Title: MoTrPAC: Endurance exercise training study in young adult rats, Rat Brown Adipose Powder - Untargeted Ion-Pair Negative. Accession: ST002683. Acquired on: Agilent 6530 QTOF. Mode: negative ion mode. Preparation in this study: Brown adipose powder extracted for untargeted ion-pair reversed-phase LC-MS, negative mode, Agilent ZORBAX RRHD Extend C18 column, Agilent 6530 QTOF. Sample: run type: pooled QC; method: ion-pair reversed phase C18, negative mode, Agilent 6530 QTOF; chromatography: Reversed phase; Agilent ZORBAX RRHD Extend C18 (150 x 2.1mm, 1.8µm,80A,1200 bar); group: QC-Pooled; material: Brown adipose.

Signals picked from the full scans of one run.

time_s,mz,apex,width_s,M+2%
656,352.968,6.6e3,12,-
656,1072.913,6.4e3,10,13
656,624.905,2.8e3,17,-
656,587.979,2.5e3,11,-
656,766.101,2.4e3,6,-
657,1042.952,3.8e3,7,-
658,771.948,8.9e3,6,-
658,1068.904,6.3e3,9,44
658,1049.985,4.5e3,10,-
658,561.908,4.2e3,11,51
658,264.952,2.7e3,7,-
658,989.957,2.3e3,16,-
659,652.046,1.1e4,6,-
659,739.202,4.2e3,14,-
659,520.007,4.1e3,8,-
659,1159.041,2.5e3,6,-
659,625.938,2.5e3,12,-
659,1027.002,2.4e3,7,-
659,789.453,2.3e3,6,-
660,528.973,9.7e3,13,-
660,835.039,5.8e3,6,-
660,542.989,2.4e3,17,-
662,1087.878,5.0e3,8,-
662,1057.950,4.3e3,13,-
662,618.922,3.0e3,10,-
662,576.910,2.6e3,8,-
663,590.929,7.2e3,8,-
663,1078.929,5.6e3,9,43
663,643.878,2.6e3,11,-
663,790.135,2.4e3,7,-
663,1109.857,2.3e3,6,-
664,1100.911,2.6e3,8,-
665,422.986,2.3e3,5,-
666,634.929,4.3e3,12,-
666,719.907,3.4e3,13,-
666,222.080,2.4e3,10,-
667,1147.132,2.8e3,7,30
667,804.884,2.5e3,11,-
668,146.966,7.3e3,12,-
668,772.177,2.8e3,6,-
